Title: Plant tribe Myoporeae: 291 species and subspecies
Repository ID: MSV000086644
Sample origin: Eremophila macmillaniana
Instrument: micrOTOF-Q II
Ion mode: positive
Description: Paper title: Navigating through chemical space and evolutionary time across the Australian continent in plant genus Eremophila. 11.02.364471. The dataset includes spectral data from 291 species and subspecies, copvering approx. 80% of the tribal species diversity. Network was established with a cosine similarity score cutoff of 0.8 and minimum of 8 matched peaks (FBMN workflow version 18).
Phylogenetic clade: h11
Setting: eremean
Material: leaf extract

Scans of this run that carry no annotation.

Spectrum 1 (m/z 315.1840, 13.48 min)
81.070,12
95.084,21
105.067,9
119.088,18
123.118,17
131.100,10
145.064,22
147.079,100
148.086,19
149.097,23
150.102,10
151.109,13
171.115,13
173.096,9
200.119,16
202.129,10
213.129,17
227.144,9
269.190,16
271.210,12
297.183,43
298.184,12

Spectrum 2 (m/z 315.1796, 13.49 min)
95.089,8
97.065,12
109.101,11
119.085,15
123.117,16
129.067,11
131.086,13
145.066,16
147.081,100
148.084,10
149.094,13
150.104,13
151.111,16
157.101,13
187.147,8
199.109,9
200.116,11
201.129,11
243.222,8
269.192,10
271.205,11
297.186,19

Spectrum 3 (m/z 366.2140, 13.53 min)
105.061,4
151.092,4
163.072,4
177.052,6
189.140,5
257.187,7
275.198,18
275.258,7
275.294,5
276.199,6
285.182,69
286.189,11
287.195,8
303.195,100
303.328,4
304.192,23
305.199,11
305.255,5
315.196,5
317.221,5
331.194,6
349.212,5

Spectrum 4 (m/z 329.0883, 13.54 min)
95.096,16
98.979,9
107.097,13
133.097,9
145.059,9
149.088,11
201.113,9
201.208,10
203.109,9
207.208,11
219.140,9
243.132,14
257.180,12
268.072,57
275.201,27
285.184,44
296.067,100
297.067,24
299.029,11
314.077,58
314.132,17
315.085,13

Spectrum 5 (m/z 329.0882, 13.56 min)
105.069,8
149.063,9
171.116,8
177.048,11
187.107,9
191.106,13
205.122,12
207.099,10
219.135,10
233.224,11
247.142,9
257.186,11
268.070,37
269.083,9
272.217,11
275.202,18
285.187,40
293.196,9
296.067,100
297.068,28
314.078,55
315.074,9

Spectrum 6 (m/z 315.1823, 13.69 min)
81.070,13
91.053,7
97.061,11
105.068,9
119.088,15
121.067,9
123.115,10
129.069,9
131.087,12
143.086,7
147.078,100
148.084,11
151.109,8
173.113,7
185.094,8
187.110,8
201.125,7
247.173,7
269.187,9
281.185,10
297.182,17
299.195,11

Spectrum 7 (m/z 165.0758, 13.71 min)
71.052,5
77.038,10
81.042,4
83.053,4
91.055,8
95.012,100
96.023,11
109.028,4

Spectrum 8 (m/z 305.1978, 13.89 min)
95.083,29
105.072,10
107.086,10
109.104,9
121.099,15
123.115,9
135.081,8
135.119,11
161.098,11
161.133,10
173.129,9
175.149,11
203.140,17
203.178,8
217.156,9
217.183,11
231.210,14
241.194,15
259.207,100
260.210,28
287.208,10
289.213,58

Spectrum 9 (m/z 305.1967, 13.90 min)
91.052,5
93.069,6
95.084,8
109.101,5
119.085,7
121.098,8
133.099,11
135.083,6
135.121,12
145.098,6
147.117,5
149.099,6
149.135,7
161.130,11
163.111,6
185.129,5
199.148,7
231.214,15
241.196,9
259.203,100
260.208,21
289.219,11

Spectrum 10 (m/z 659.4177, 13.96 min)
189.110,6
301.223,5
302.207,5
305.216,5
319.220,12
320.240,5
321.270,5
335.209,6
339.222,5
341.204,100
342.211,25
448.264,5
483.726,8
597.304,6
659.411,7

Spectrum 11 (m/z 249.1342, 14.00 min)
71.048,5
79.054,4
81.033,2
83.050,5
85.065,22
93.070,12
95.013,100
96.015,6
99.044,20
105.069,4
109.064,2
119.085,3
121.065,3
121.100,23
122.107,3
123.081,3
147.083,8
149.060,3
165.090,13
167.070,4

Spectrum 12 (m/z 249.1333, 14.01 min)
71.048,5
79.055,3
81.068,4
83.048,7
85.064,33
91.054,2
93.069,14
95.012,100
96.016,7
99.044,26
105.070,7
107.048,3
119.083,3
121.064,3
121.101,23
122.107,4
147.080,6
149.058,3
165.089,17
167.069,7

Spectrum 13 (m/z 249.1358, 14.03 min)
71.048,6
77.039,3
79.054,2
83.049,8
85.065,26
91.052,4
93.070,12
95.012,100
96.017,10
99.044,23
105.069,5
119.088,3
121.061,4
121.100,29
122.102,4
147.082,6
149.056,3
165.090,17
167.069,6

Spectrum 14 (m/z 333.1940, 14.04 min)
95.090,6
107.049,5
133.105,7
137.101,6
147.084,11
149.092,6
149.127,6
151.115,11
159.116,6
163.075,100
164.083,11
173.132,6
203.129,6
223.152,5
233.153,6
259.165,5
269.188,6
287.190,10
289.212,5
297.182,16
315.196,8
317.214,5

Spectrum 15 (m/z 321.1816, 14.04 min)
69.072,3
81.070,10
93.071,4
119.085,4
131.085,4
147.080,28
148.082,6
149.095,100
150.098,20
161.094,12
162.100,4
163.105,3
175.115,4
189.124,5
203.139,4
217.158,3
273.221,25
274.225,14
275.224,5
301.214,12
302.218,4
319.225,5

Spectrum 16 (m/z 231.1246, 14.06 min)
67.053,5
79.052,11
81.039,5
81.069,14
91.052,5
93.069,44
94.107,6
95.013,100
96.018,7
105.068,14
109.062,13
121.101,24
123.063,5
135.056,5
147.078,6

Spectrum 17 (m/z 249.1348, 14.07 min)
71.049,5
79.055,3
83.048,5
85.065,29
91.054,4
93.070,11
95.013,100
96.016,6
99.044,25
105.068,5
109.065,2
119.085,3
121.066,2
121.101,23
122.105,3
147.081,5
149.060,3
165.090,14
167.068,4

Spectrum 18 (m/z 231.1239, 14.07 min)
69.069,5
79.055,7
80.059,3
81.070,6
91.053,9
93.070,28
95.012,100
96.014,7
97.026,3
105.069,16
106.075,3
107.084,3
109.063,5
109.102,4
119.083,3
121.100,26
122.105,5
125.051,3
129.070,2
157.058,2
171.141,3

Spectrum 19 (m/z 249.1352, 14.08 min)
71.049,5
83.050,5
85.065,31
91.054,2
93.070,10
95.012,100
96.015,5
99.044,24
105.070,6
109.065,2
119.085,4
121.064,3
121.101,24
147.079,6
149.059,2
165.091,16
167.071,5

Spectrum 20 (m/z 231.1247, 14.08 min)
67.017,2
77.039,3
79.054,10
81.070,9
85.062,3
91.054,5
92.059,3
93.070,18
95.013,100
96.015,8
105.068,10
106.071,2
109.064,6
119.083,5
121.064,5
121.103,33
122.104,4
129.066,6
133.070,3
145.068,4
147.079,2
149.060,2

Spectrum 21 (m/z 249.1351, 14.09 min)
71.049,3
79.054,3
81.033,2
81.070,2
83.049,5
85.065,27
93.070,10
95.013,100
96.016,5
99.044,25
105.068,4
109.065,2
119.085,3
121.064,3
121.101,24
122.103,2
147.080,5
149.060,3
165.090,15
167.070,4

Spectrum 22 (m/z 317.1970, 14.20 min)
69.068,10
119.085,6
131.088,10
133.104,6
145.063,16
145.093,8
147.080,37
148.083,6
149.095,19
159.083,6
161.098,8
173.097,14
175.108,8
187.156,6
201.127,8
215.144,18
243.211,13
271.205,100
272.205,16
273.216,12
299.201,10
301.209,7

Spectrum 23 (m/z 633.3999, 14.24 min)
241.153,3
247.192,3
271.202,4
299.200,100
300.202,18
300.314,3
301.203,5
317.210,83
318.210,21
318.293,3
319.213,6
351.210,3
487.222,3
614.381,3

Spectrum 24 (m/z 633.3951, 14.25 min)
99.044,2
271.199,8
293.228,2
299.201,100
300.208,17
301.206,2
317.213,76
318.211,17
319.234,5
504.562,2

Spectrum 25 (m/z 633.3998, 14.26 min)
271.210,5
298.921,2
299.200,100
300.204,24
301.201,4
317.213,99
318.214,24

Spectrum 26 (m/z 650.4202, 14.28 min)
299.200,33
300.204,7
301.208,4
315.197,3
317.211,100
318.216,22
319.220,7
334.230,4
485.707,2

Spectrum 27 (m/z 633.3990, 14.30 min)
145.096,3
271.209,3
298.992,3
299.199,94
300.205,15
301.220,3
317.208,100
318.217,21
319.215,5
333.202,3
335.225,4
351.205,2

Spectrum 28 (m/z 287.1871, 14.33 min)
79.054,16
91.055,15
95.084,11
105.066,17
119.085,100
120.092,13
121.101,7
129.072,20
131.085,15
145.098,8
147.079,82
148.080,7
155.090,7
157.107,7
169.092,6
171.115,6
185.134,8
209.130,6
227.179,11
241.240,6
245.191,7
269.194,6

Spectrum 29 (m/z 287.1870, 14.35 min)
69.068,5
81.067,6
91.053,17
95.084,4
107.088,4
109.101,5
119.085,100
120.087,9
129.068,15
131.086,27
133.123,5
145.104,5
147.080,99
148.081,11
155.078,7
157.102,6
169.100,7
171.112,5
185.134,7
201.167,5
227.179,9
271.206,4

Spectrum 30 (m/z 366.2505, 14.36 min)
95.048,31
99.045,11
119.084,16
177.129,12
205.122,11
213.164,24
229.196,16
231.174,18
247.206,15
253.194,15
259.184,14
271.203,75
272.205,16
275.205,12
276.206,10
289.216,97
290.223,20
299.205,14
317.210,100
318.221,21
331.225,18
349.233,19

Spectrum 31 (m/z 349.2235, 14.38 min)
93.069,17
95.049,56
107.084,17
119.087,33
147.078,19
147.115,25
159.118,17
163.110,17
177.126,55
185.129,17
187.146,17
213.163,57
229.192,34
231.173,35
247.213,16
253.203,22
271.206,100
272.216,18
275.201,25
289.216,71
299.204,15
317.209,62

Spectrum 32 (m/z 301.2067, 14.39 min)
69.068,6
91.054,11
93.072,4
95.083,6
105.069,5
107.083,5
109.101,10
118.091,5
121.099,5
131.085,100
132.089,13
133.107,10
145.101,8
157.092,6
158.109,6
161.124,9
173.137,5
202.132,4
203.135,6
271.203,10
272.206,6
299.193,5

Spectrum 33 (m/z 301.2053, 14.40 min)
67.051,7
69.067,7
91.054,22
93.072,5
95.088,10
105.074,7
116.060,6
123.113,5
129.070,10
131.087,100
132.089,16
133.101,14
145.104,16
147.080,6
148.094,7
151.119,6
159.124,5
187.150,6
213.166,6
215.144,6
271.206,14
272.203,5

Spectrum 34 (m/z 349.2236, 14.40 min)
95.049,62
95.085,19
99.044,19
109.101,18
119.085,20
133.101,16
159.117,26
173.132,16
177.125,41
213.163,55
214.167,17
229.195,28
231.172,44
247.207,20
271.204,100
272.209,26
275.206,16
289.215,62
299.196,25
317.209,72
318.205,17
331.224,21

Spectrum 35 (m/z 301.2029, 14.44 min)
69.069,3
91.053,22
93.068,5
95.085,11
105.070,4
107.084,6
109.103,3
115.060,3
116.062,4
117.065,2
123.122,5
129.070,6
131.085,100
132.088,8
133.098,4
145.101,6
157.100,4
159.115,6

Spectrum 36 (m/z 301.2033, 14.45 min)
69.070,3
91.054,22
93.066,2
95.086,11
105.071,2
107.084,3
109.099,3
115.058,2
116.060,3
119.084,3
129.072,5
131.085,100
132.089,9
133.098,5
145.105,5
151.114,2
157.103,4
199.149,2
271.203,2

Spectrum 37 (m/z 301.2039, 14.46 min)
69.072,2
91.054,19
92.054,2
95.085,6
105.067,3
107.086,5
109.105,3
115.052,4
116.059,6
123.118,3
124.120,3
129.066,5
131.085,100
132.088,12
133.101,8
145.100,4
147.117,3
157.102,3
159.111,3

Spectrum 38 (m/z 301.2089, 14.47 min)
79.054,3
81.070,3
83.082,2
91.054,15
95.087,10
105.068,3
107.085,6
116.065,4
119.087,4
123.116,8
129.074,3
131.085,100
132.090,13
133.104,5
141.077,2
143.085,4
145.100,4
147.118,4
151.109,2
155.086,2
157.099,3
233.153,2

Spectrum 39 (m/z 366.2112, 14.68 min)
83.082,8
95.085,8
115.039,9
125.062,8
151.134,7
160.119,7
167.110,15
173.160,7
177.128,8
203.104,9
229.149,7
229.178,10
247.174,10
257.153,12
303.193,37
304.210,9
305.211,7
307.224,7
313.200,7
331.185,16
349.203,100
350.206,28

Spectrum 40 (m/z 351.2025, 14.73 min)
81.070,7
87.044,8
95.066,7
95.086,19
99.080,7
105.071,12
109.065,8
109.102,9
119.097,8
121.067,7
134.073,34
135.071,11
135.116,7
139.078,8
149.094,44
181.085,100
182.090,15
211.175,9
218.164,7
229.200,7
261.232,7
271.201,10

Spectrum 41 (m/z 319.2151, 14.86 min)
95.087,14
105.068,10
109.100,15
119.086,23
121.101,14
131.085,10
133.101,26
145.102,14
147.080,14
147.114,10
149.093,19
149.128,11
159.116,19
161.099,10
189.167,10
203.144,21
255.221,12
257.229,14
273.220,100
274.230,22
275.239,11
283.206,11

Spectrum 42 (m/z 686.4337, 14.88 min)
163.068,5
297.196,6
299.201,25
300.199,6
315.194,13
317.208,100
318.212,21
319.223,16
333.207,14
335.222,25
349.197,4
351.217,7
365.191,4
584.983,4
585.358,4
633.410,7
650.397,7
651.428,7
652.425,6
653.375,5
667.437,8
668.415,5

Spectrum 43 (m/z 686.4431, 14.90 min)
289.206,7
290.200,4
299.202,18
300.206,6
301.209,8
302.186,3
303.195,4
311.189,3
315.185,7
317.212,100
318.215,29
319.219,7
333.202,9
334.224,4
335.219,25
336.217,4
349.229,3
351.214,8
649.383,4
650.381,3
651.437,3
667.349,3

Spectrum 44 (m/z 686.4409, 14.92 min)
147.079,5
236.175,4
271.210,4
290.258,3
299.194,23
300.205,4
315.202,4
316.193,4
317.209,100
318.219,22
319.140,4
319.235,5
323.175,4
333.209,8
335.219,31
336.226,5
336.266,5
337.237,3
353.284,3
634.396,4
667.409,5
669.414,5

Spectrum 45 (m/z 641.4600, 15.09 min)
93.066,5
133.102,100
134.104,15
135.114,7
153.124,6
169.123,37
170.120,7
171.137,8
301.204,4
303.232,96
304.229,34
305.162,3
305.258,4
315.216,3
317.203,5
319.239,4
320.239,4
321.240,7
333.245,4
419.224,4
605.371,4
623.370,5

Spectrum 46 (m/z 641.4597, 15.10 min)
93.069,4
133.101,91
134.104,11
135.118,5
153.129,6
169.122,21
170.127,4
171.137,7
209.160,3
303.230,100
303.344,2
304.235,16
305.240,3

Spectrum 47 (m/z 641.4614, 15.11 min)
93.070,3
133.101,96
134.104,12
135.116,5
151.114,2
153.129,5
169.122,25
170.123,3
171.138,6
303.231,100
304.235,22
305.234,4
321.244,3

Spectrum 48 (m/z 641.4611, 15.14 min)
93.070,3
133.101,92
134.104,11
135.115,5
153.128,5
169.122,18
171.138,6
303.231,100
304.235,21
321.239,3

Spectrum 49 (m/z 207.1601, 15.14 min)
67.053,9
69.070,22
79.054,14
81.069,18
83.051,17
83.084,7
91.056,13
93.069,30
95.088,21
97.064,14
105.071,15
107.086,16
109.063,25
109.101,11
119.089,10
123.080,100
124.082,12
133.102,22
137.134,7
147.118,21
151.114,10
164.118,7

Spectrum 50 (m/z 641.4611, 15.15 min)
93.069,2
133.101,94
134.104,10
135.116,5
153.127,5
169.122,18
170.127,2
171.138,6
303.231,100
304.236,21
321.243,3

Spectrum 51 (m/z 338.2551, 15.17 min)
69.069,3
91.052,3
93.068,6
95.085,10
97.064,3
97.101,3
105.069,3
109.101,3
119.086,3
123.114,3
133.101,100
134.106,10
135.118,10
147.116,5
151.110,5
153.126,7
161.137,3
169.125,3
171.138,5
207.163,3
209.150,3
303.233,10

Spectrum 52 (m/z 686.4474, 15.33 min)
131.087,8
147.083,15
285.191,9
287.199,9
289.215,13
299.198,28
299.252,8
315.191,21
317.212,100
318.215,20
319.222,19
331.174,7
333.212,18
335.221,40
336.220,10
337.227,22
349.233,9
649.382,9
651.427,15
652.429,8
653.477,7
667.392,12

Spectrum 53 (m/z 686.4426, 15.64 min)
287.187,7
289.225,11
297.188,7
299.196,14
301.217,10
301.268,8
315.202,15
317.206,100
318.212,24
319.227,21
331.205,10
333.207,11
334.209,7
335.222,57
336.218,25
353.239,8
634.423,7
651.427,6
667.369,6
667.429,9
668.409,6
671.497,7

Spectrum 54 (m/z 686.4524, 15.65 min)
147.077,7
289.211,9
299.196,10
300.204,8
301.209,11
303.233,7
305.222,8
315.204,17
317.210,100
318.214,25
319.232,17
331.206,7
333.216,26
333.281,8
335.220,76
336.242,8
337.232,14
349.198,7
351.214,16
651.428,11
667.411,10
669.420,9

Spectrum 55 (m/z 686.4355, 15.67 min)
275.202,8
289.219,10
299.186,12
301.209,16
303.243,9
305.208,10
315.205,14
316.200,11
317.209,100
318.215,21
319.262,8
333.203,20
335.219,53
336.222,14
337.227,14
338.227,7
351.233,14
352.253,8
651.408,10
653.425,11
667.416,14
668.430,9

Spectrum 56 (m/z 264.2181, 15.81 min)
60.044,17
69.079,5
79.055,6
81.069,44
82.078,5
93.070,27
94.081,5
95.086,18
105.068,6
107.086,15
109.098,10
111.074,5
121.101,100
122.106,15
123.119,5
135.127,6
149.131,29
163.144,5
171.117,4
205.198,12

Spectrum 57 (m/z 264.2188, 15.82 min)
60.046,12
67.052,4
69.069,10
79.054,7
81.069,42
82.071,4
83.088,4
93.070,24
95.085,10
107.084,14
109.101,18
111.118,4
121.101,100
122.106,10
123.116,5
135.119,5
136.115,3
137.136,3
149.133,25
150.141,4
163.149,4
205.195,16

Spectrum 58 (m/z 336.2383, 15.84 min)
83.048,3
83.087,3
95.048,3
105.073,2
125.133,4
133.100,4
147.113,2
149.095,100
150.098,12
159.113,3
161.096,4
165.091,2
177.128,3
187.106,2
189.136,2
203.145,2
203.176,3
271.206,3
273.217,15
274.224,2
301.214,5
317.206,4

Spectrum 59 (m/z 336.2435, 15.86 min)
69.068,2
81.071,2
95.051,3
95.084,3
119.082,2
133.099,3
135.120,3
147.079,3
149.095,100
150.099,13
159.120,2
175.115,2
177.122,3
271.202,4
273.218,17
274.218,3
301.221,4

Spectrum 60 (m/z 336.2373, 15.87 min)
69.072,3
81.069,2
95.049,2
107.085,3
119.087,2
125.133,3
131.082,3
133.102,4
149.095,100
150.104,11
159.114,2
173.129,3
175.118,2
231.172,3
233.201,2
273.221,19
275.230,2
289.225,2
301.224,2
317.219,3

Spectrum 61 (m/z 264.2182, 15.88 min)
60.044,11
67.054,3
69.072,4
79.055,2
81.070,30
93.070,15
95.086,10
97.101,2
107.086,10
109.101,7
121.101,100
122.105,8
123.115,6
135.116,7
149.132,29
150.136,3
163.150,2
205.195,10

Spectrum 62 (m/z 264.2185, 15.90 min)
60.046,13
69.070,5
79.053,5
81.070,34
83.083,5
93.069,19
95.085,14
97.101,3
105.069,2
107.085,11
109.102,11
121.101,100
122.105,9
123.114,5
135.116,7
149.133,23
150.131,4
163.148,4
205.195,10

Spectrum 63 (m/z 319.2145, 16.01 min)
81.071,4
95.084,5
107.084,3
119.084,5
133.100,6
145.099,4
147.114,3
149.100,5
149.129,4
159.117,5
175.109,5
203.143,6
204.153,21
205.154,3
215.179,5
217.164,3
255.207,14
273.221,100
274.224,13
275.224,6
283.207,7
301.216,8
